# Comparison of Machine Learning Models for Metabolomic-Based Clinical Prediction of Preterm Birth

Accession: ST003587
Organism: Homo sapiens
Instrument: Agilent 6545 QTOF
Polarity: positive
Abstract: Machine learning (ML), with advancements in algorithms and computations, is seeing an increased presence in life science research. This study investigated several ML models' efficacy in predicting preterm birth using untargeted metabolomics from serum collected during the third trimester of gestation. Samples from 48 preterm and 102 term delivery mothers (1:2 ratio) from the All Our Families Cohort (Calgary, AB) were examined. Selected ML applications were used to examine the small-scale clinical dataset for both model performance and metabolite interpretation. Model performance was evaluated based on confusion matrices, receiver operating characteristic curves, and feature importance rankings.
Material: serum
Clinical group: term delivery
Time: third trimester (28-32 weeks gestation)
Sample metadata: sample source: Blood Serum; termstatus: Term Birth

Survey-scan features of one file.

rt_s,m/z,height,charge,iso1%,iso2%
73,240.122,4.9e2,-,-,-
73,297.013,4.6e2,-,-,-
73,190.052,4.5e2,-,-,-
73,110.059,4.5e2,-,-,-
73,227.138,4.2e2,-,-,-
73,306.079,4.1e2,-,-,-
73,225.159,4.1e2,-,-,-
73,230.138,4.0e2,-,-,-
73,282.119,3.9e2,-,-,-
73,234.132,3.8e2,-,-,-
73,126.027,3.7e2,-,-,-
73,200.127,3.5e2,-,-,-
73,157.096,3.4e2,-,-,-
73,326.242,3.3e2,-,-,-
73,185.984,3.3e2,-,-,-
73,381.134,3.0e2,-,-,-
73,310.220,2.9e2,-,-,-
73,287.649,2.9e2,-,-,-
74,186.149,1.6e3,-,-,-
74,215.175,1.5e3,-,-,-
74,217.155,1.5e3,-,-,-
74,143.117,1.5e3,-,-,-
74,246.206,1.5e3,-,-,-
74,284.098,1.2e3,-,-,-
74,152.069,1.2e3,-,-,-
74,269.185,1.1e3,-,-,-
74,200.164,1.1e3,-,-,-
74,316.135,1.1e3,-,-,-
74,138.091,1.1e3,-,-,-
74,124.087,9.4e2,-,-,-
74,184.096,9.0e2,-,-,-
74,125.071,8.4e2,-,-,-
74,243.083,7.9e2,-,-,-
74,344.132,7.4e2,-,-,-
74,94.017,7.3e2,-,-,-
74,224.127,7.1e2,-,-,-
74,176.029,7.1e2,-,-,-
74,252.987,7.0e2,-,-,-
74,89.070,6.6e2,-,-,-
74,184.057,6.6e2,-,-,-
74,149.080,6.6e2,-,-,-
74,242.100,6.5e2,-,-,-
74,128.070,6.2e2,-,-,-
74,146.117,6.1e2,-,-,-
74,328.221,6.0e2,-,-,-
74,160.107,6.0e2,-,-,-
74,214.107,5.4e2,-,-,-
74,229.974,5.4e2,-,-,-
74,244.126,5.4e2,-,-,-
74,172.169,5.3e2,-,-,-
74,268.959,5.3e2,-,-,-
74,114.055,5.1e2,-,-,-
74,210.111,5.1e2,-,-,-
74,258.132,4.7e2,-,-,-
74,114.531,4.5e2,-,-,-
74,259.128,4.4e2,-,-,-
74,110.070,4.0e2,-,-,-
74,467.057,3.9e2,-,-,-
74,164.106,3.7e2,-,-,-
74,152.106,3.6e2,-,-,-
74,312.109,3.5e2,-,-,-
74,306.049,3.1e2,-,-,-
74,290.195,3.0e2,-,-,-
74,298.176,2.8e2,-,-,-
74,206.138,2.8e2,-,-,-
74,123.092,1.2e3,-,-,-
74,159.063,1.1e3,-,-,-
74,365.140,1.0e3,-,-,-
74,166.085,9.4e2,-,-,-
74,98.059,9.0e2,-,-,-
74,305.119,8.1e2,-,-,-
74,196.096,6.9e2,-,-,-
74,307.185,6.0e2,-,-,-
74,204.159,5.5e2,-,-,-
74,327.190,5.3e2,-,-,-
74,204.124,5.0e2,-,-,-
74,212.128,4.8e2,-,-,-
74,56.049,4.7e2,-,-,-
74,228.122,4.6e2,-,-,-
74,214.002,4.3e2,-,-,-
74,342.040,4.0e2,-,-,-
74,190.143,3.8e2,-,-,-
74,260.159,3.4e2,-,-,-
74,162.017,3.4e2,-,-,-
74,211.068,3.0e2,-,-,-
74,320.157,1.2e3,-,-,-
74,217.103,9.9e2,-,-,-
74,240.083,8.0e2,-,-,-
74,100.075,6.3e2,-,-,-
74,273.093,6.0e2,-,-,-
74,139.075,4.6e2,-,-,-
74,389.061,3.8e2,-,-,-
74,287.195,3.7e2,-,-,-
74,226.045,3.4e2,-,-,-
74,260.079,3.3e2,-,-,-
75,233.099,1.3e3,-,-,-
75,201.073,8.4e2,-,-,-
75,170.012,7.9e2,-,-,-
75,275.109,7.6e2,-,-,-
75,226.067,6.7e2,-,-,-
75,154.084,6.4e2,-,-,-
75,117.054,5.1e2,-,-,-
75,237.001,4.1e2,-,-,-
75,210.074,3.1e2,-,-,-
75,411.181,3.0e2,-,-,-
75,214.068,1.5e3,-,-,-
75,174.014,7.5e2,-,-,-
75,314.120,4.0e2,-,-,-
75,259.078,3.8e2,-,-,-
75,219.017,8.3e2,-,-,-
75,209.089,7.1e2,-,-,-
75,215.089,5.5e2,-,-,-
75,250.104,3.6e2,-,-,-
76,199.057,1.5e3,-,-,-
76,122.096,4.6e2,-,-,-
76,203.088,1.4e3,-,-,-
76,311.066,3.2e2,-,-,-
76,195.074,2.8e2,-,-,-
76,176.065,9.2e2,-,-,-
76,247.108,2.7e2,-,-,-
76,168.063,2.7e2,-,-,-
77,104.107,4.6e2,-,-,-
77,209.059,4.2e2,-,-,-
77,218.104,4.2e2,-,-,-
79,188.000,6.9e2,-,-,-
80,249.027,5.0e2,-,-,-
80,87.925,3.4e2,-,-,-
80,163.047,5.2e2,-,-,-
80,162.998,5.0e2,-,-,-
81,112.955,3.6e2,-,-,-
81,142.961,2.7e2,-,-,-
81,85.498,4.5e2,-,-,-
82,130.966,4.2e2,-,-,-
82,139.979,3.2e2,-,-,-
82,235.048,7.9e2,-,-,-
83,327.095,3.9e2,-,-,-
83,213.072,2.6e2,-,-,-
83,189.006,7.6e2,-,-,-
83,191.023,4.2e2,-,-,-
84,91.006,4.2e2,-,-,-
84,86.060,4.7e2,-,-,-
84,186.055,3.3e2,-,-,-
85,261.983,2.2e2,-,-,-
85,193.975,4.7e2,-,-,-
85,122.964,1.1e3,-,-,-
86,69.495,4.5e2,-,-,-
86,244.994,9.3e2,-,-,-
87,269.053,1.2e3,-,-,-
87,115.961,3.4e2,-,-,-
87,178.010,4.9e2,-,-,-
87,98.984,3.5e2,-,-,-
87,97.969,1.1e3,-,-,-
88,235.000,4.5e2,-,-,-
88,261.984,3.2e2,-,-,-
88,161.029,3.2e2,-,-,-
88,191.972,7.0e2,-,-,-
89,127.072,3.8e2,-,-,-
89,155.081,1.0e3,-,-,-
89,286.043,6.7e2,-,-,-
89,128.070,4.0e2,-,-,-
89,67.996,3.4e2,-,-,-
90,198.989,4.6e2,-,-,-
90,91.007,2.5e2,-,-,-
91,115.961,3.1e2,-,-,-
91,88.932,1.1e3,-,-,-
92,182.961,2.7e2,-,-,-
92,112.956,4.4e2,-,-,-
92,261.983,2.3e2,-,-,-
92,163.018,3.8e2,-,-,-
93,186.956,9.5e2,-,-,-
93,943.988,5.2e2,-,-,-
93,87.924,4.3e2,-,-,-
93,143.033,3.3e2,-,-,-
94,116.013,5.5e2,-,-,-
94,98.962,2.7e2,-,-,-
94,175.060,8.7e2,-,-,-
94,118.122,4.8e2,-,-,-
94,158.154,3.7e2,-,-,-
94,323.063,2.6e2,-,-,-
95,162.036,5.8e2,-,-,-
95,131.929,2.9e2,-,-,-
95,212.089,8.8e2,-,-,-
95,161.029,2.5e2,-,-,-
95,237.035,4.2e2,-,-,-
96,202.180,8.5e2,-,-,-
96,181.025,3.6e2,-,-,-
96,149.019,7.0e2,-,-,-
97,172.096,1.3e3,-,-,-
98,184.986,3.1e2,-,-,-
98,168.063,1.0e3,-,-,-
99,67.996,4.0e2,-,-,-
99,151.096,3.8e2,-,-,-
99,88.075,3.7e2,-,-,-
100,95.026,4.4e2,-,-,-
100,146.980,3.2e2,-,-,-
100,91.006,3.4e2,-,-,-
102,87.924,4.1e2,-,-,-
102,158.087,3.0e2,-,-,-
102,189.073,4.1e2,-,-,-
103,133.051,3.7e2,-,-,-
103,155.068,1.5e3,-,-,-
104,153.065,7.2e2,-,-,-
105,181.988,3.9e2,-,-,-
105,201.073,3.5e2,-,-,-
105,56.964,2.9e2,-,-,-
105,187.057,1.2e3,-,-,-
105,255.083,5.2e2,-,-,-
105,166.017,4.7e2,-,-,-
105,97.991,4.4e2,-,-,-
106,169.058,1.1e3,-,-,-
106,69.033,3.5e2,-,-,-
106,278.974,3.4e2,-,-,-
106,189.007,1.5e3,-,-,-
106,124.991,1.5e3,-,-,-
106,190.046,3.6e2,-,-,-
106,215.089,2.9e2,-,-,-
106,196.094,5.8e2,-,-,-
106,259.078,5.8e2,-,-,-
106,184.028,3.7e2,-,-,-
107,239.077,4.7e2,-,-,-
107,214.917,2.7e2,-,-,-
107,210.073,4.6e2,-,-,-
108,143.068,1.2e3,-,-,-
108,231.084,1.0e3,-,-,-
109,152.068,4.4e2,-,-,-
109,147.052,2.8e2,-,-,-
110,214.917,3.4e2,-,-,-
110,194.117,3.0e2,-,-,-
110,115.962,2.7e2,-,-,-
110,201.073,2.6e2,-,-,-
110,261.983,2.5e2,-,-,-
110,90.091,5.5e2,-,-,-
110,91.007,3.7e2,-,-,-
111,223.105,5.4e2,-,-,-
111,234.133,4.0e2,-,-,-
111,119.090,3.1e2,-,-,-
111,157.047,4.5e2,-,-,-
112,137.998,3.6e2,-,-,-
112,88.509,6.2e2,-,-,-
112,116.016,4.5e2,-,-,-
112,88.952,3.3e2,-,-,-
112,127.073,4.3e2,-,-,-
112,273.094,4.1e2,-,-,-
112,142.960,3.6e2,-,-,-
113,253.117,2.7e2,-,-,-
113,171.020,1.1e3,-,-,-
113,122.097,5.0e2,-,-,-
113,178.010,2.9e2,-,-,-
113,278.974,2.5e2,-,-,-
113,167.013,6.1e2,-,-,-
114,182.079,4.1e2,-,-,-
114,191.972,3.1e2,-,-,-
114,204.123,3.8e2,-,-,-
114,146.980,2.5e2,-,-,-
115,103.955,3.0e2,-,-,-
115,247.071,9.5e2,-,-,-
115,100.076,5.1e2,-,-,-
115,113.523,1.1e3,-,-,-
115,231.017,4.1e2,-,-,-
115,140.951,3.6e2,-,-,-
116,167.003,4.7e2,-,-,-
116,112.956,3.7e2,-,-,-
116,93.009,3.6e2,-,-,-
116,139.033,6.2e2,-,-,-
116,124.991,5.3e2,-,-,-
116,215.089,3.6e2,-,-,-
116,168.034,2.9e2,-,-,-
117,115.962,2.4e2,-,-,-
117,189.013,1.0e3,-,-,-
117,184.003,3.7e2,-,-,-
118,69.494,4.5e2,-,-,-
118,183.063,6.2e2,-,-,-
119,144.983,6.0e2,-,-,-
119,201.073,5.0e2,-,-,-
119,87.924,3.3e2,-,-,-
119,67.996,4.1e2,-,-,-
120,198.989,3.9e2,-,-,-
120,146.979,3.0e2,-,-,-
120,242.099,2.6e2,-,-,-
121,104.008,9.5e2,-,-,-
121,144.048,5.6e2,-,-,-
122,110.008,6.5e2,-,-,-
122,115.962,3.5e2,-,-,-
122,162.091,3.9e2,-,-,-
123,142.961,2.9e2,-,-,-
123,173.030,2.7e2,-,-,-
124,191.972,2.7e2,-,-,-
125,96.960,7.0e2,-,-,-
125,215.089,4.1e2,-,-,-
125,189.043,1.1e3,-,-,-
125,87.924,3.6e2,-,-,-
126,127.073,8.4e2,-,-,-
126,88.952,3.9e2,-,-,-
126,94.504,3.8e2,-,-,-
126,194.935,3.0e2,-,-,-
126,187.094,1.4e3,-,-,-
126,112.956,3.4e2,-,-,-
127,227.052,7.2e2,-,-,-
127,160.957,5.1e2,-,-,-
129,244.993,3.2e2,-,-,-
129,191.078,9.7e2,-,-,-
129,123.092,3.7e2,-,-,-
130,101.060,3.6e2,-,-,-
130,186.073,3.9e2,-,-,-
130,320.094,2.6e2,-,-,-
131,132.052,4.5e2,-,-,-
131,130.007,3.4e2,-,-,-
131,173.078,2.9e2,-,-,-
131,201.073,3.6e2,-,-,-
131,173.031,3.1e2,-,-,-
131,90.008,7.9e2,-,-,-
131,228.066,3.2e2,-,-,-
132,69.495,4.0e2,-,-,-
132,247.048,3.3e2,-,-,-
132,99.044,7.7e2,-,-,-
132,155.001,1.2e3,-,-,-
132,305.085,4.4e2,-,-,-
133,124.028,5.1e2,-,-,-
133,171.026,3.6e2,-,-,-
133,247.127,3.2e2,-,-,-
133,91.006,3.0e2,-,-,-
133,139.036,5.6e2,-,-,-
133,98.518,5.8e2,-,-,-
133,169.047,3.6e2,-,-,-
133,124.014,2.6e2,-,-,-
134,171.063,1.1e3,-,-,-
135,116.976,2.7e2,-,-,-
135,183.063,3.1e2,-,-,-
135,139.963,4.5e2,-,-,-
136,94.504,3.1e2,-,-,-
136,198.989,2.9e2,-,-,-
136,90.976,5.9e2,-,-,-
138,87.924,3.3e2,-,-,-
139,112.956,3.5e2,-,-,-
140,138.091,1.4e3,-,-,-
140,275.109,4.4e2,-,-,-
140,183.063,3.3e2,-,-,-
140,115.962,3.1e2,-,-,-
141,214.917,4.8e2,-,-,-
141,149.020,3.7e2,-,-,-
141,959.960,3.1e2,-,-,-
141,145.035,7.1e2,-,-,-
141,173.030,3.7e2,-,-,-
142,229.104,4.8e2,-,-,-
142,164.032,8.1e2,-,-,-
144,243.083,6.4e2,-,-,-
144,136.075,4.2e2,-,-,-
144,215.089,3.4e2,-,-,-
144,202.143,5.3e2,-,-,-
144,115.962,2.9e2,-,-,-
144,67.996,2.8e2,-,-,-
144,123.092,3.7e2,-,-,-
144,154.085,2.5e2,-,-,-
145,227.186,7.3e2,-,-,-
145,225.123,3.8e2,-,-,-
145,124.014,3.6e2,-,-,-
145,194.935,3.4e2,-,-,-
145,69.495,3.2e2,-,-,-
145,209.092,1.5e3,-,-,-
145,234.133,8.7e2,-,-,-
145,257.099,3.4e2,-,-,-
145,130.966,3.3e2,-,-,-
145,224.089,3.0e2,-,-,-
145,112.956,3.0e2,-,-,-
145,181.985,2.8e2,-,-,-
146,130.086,9.0e2,-,-,-
146,111.091,5.3e2,-,-,-
146,192.065,4.0e2,-,-,-
146,163.034,8.1e2,-,-,-
147,152.068,7.9e2,-,-,-
147,201.073,4.4e2,-,-,-
147,215.053,2.6e2,-,-,-
147,140.951,3.6e2,-,-,-
147,220.934,2.5e2,-,-,-
148,168.063,7.6e2,-,-,-
148,142.960,3.0e2,-,-,-
148,169.047,1.3e3,-,-,-
149,105.069,3.6e2,-,-,-
149,185.078,5.6e2,-,-,-
149,102.046,3.6e2,-,-,-
150,210.050,1.0e3,-,-,-
150,77.039,7.6e2,-,-,-
150,93.070,4.5e2,-,-,-
150,306.150,2.9e2,-,-,-
150,188.068,9.8e2,-,-,-
150,91.054,7.6e2,-,-,-
150,250.038,5.1e2,-,-,-
150,123.061,4.4e2,-,-,-
150,149.059,1.4e3,-,-,-
150,175.107,5.4e2,-,-,-
150,323.156,4.2e2,-,-,-
150,69.495,3.2e2,-,-,-
151,267.027,3.6e2,-,-,-
151,91.006,3.3e2,-,-,-
151,328.139,2.8e2,-,-,-
153,229.068,6.3e2,-,-,-
153,217.104,2.8e2,-,-,-
154,161.019,4.8e2,-,-,-
155,87.081,7.1e2,-,-,-
155,243.083,3.0e2,-,-,-
